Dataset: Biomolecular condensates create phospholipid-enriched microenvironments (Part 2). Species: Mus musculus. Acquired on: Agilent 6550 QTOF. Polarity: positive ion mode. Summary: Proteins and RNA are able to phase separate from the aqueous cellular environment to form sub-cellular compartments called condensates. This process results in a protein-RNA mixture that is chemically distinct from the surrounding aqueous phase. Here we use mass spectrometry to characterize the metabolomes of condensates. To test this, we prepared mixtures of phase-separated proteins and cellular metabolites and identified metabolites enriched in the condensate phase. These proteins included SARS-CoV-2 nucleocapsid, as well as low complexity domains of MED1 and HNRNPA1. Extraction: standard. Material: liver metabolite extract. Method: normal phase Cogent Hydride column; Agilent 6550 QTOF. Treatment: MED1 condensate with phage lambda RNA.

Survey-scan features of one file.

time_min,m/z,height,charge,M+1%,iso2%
26.79,359.1,5.2e3,-,-,-
26.81,683.1,1.4e4,-,-,-
26.81,277.1,6.5e3,-,-,-
26.81,1013.1,6.2e3,-,-,-
26.81,185.1,5.9e3,-,-,-
26.81,714.0,5.0e3,-,-,-
26.83,663.1,1.4e4,-,-,-
26.83,227.2,1.1e4,-,-,-
26.86,662.1,1.6e4,-,-,-
26.89,1006.1,7.8e3,-,-,-
26.91,975.2,1.0e4,-,-,-
26.93,222.1,2.4e4,-,-,-
26.98,646.1,1.0e4,-,-,-
27.04,225.1,1.5e4,-,-,-
27.09,310.1,1.3e4,-,-,-
27.09,269.2,1.2e4,-,-,-
27.11,241.2,1.2e4,-,-,-
27.17,203.1,1.4e4,-,-,-
27.27,204.1,1.4e4,-,-,-
27.29,317.1,1.7e4,-,-,-
27.31,342.2,1.6e4,-,-,-
27.34,239.1,1.6e4,-,-,-
27.37,968.1,1.7e4,-,-,-
27.39,255.2,1.6e4,-,-,-
27.39,638.1,1.5e4,-,-,-
27.64,317.1,3.0e4,-,-,-
27.65,190.1,1.7e4,-,-,-
27.84,317.1,2.9e4,-,-,-
27.98,638.1,1.7e4,-,-,-
28.33,149.0,2.0e4,-,-,-
28.68,173.1,2.1e4,-,-,-
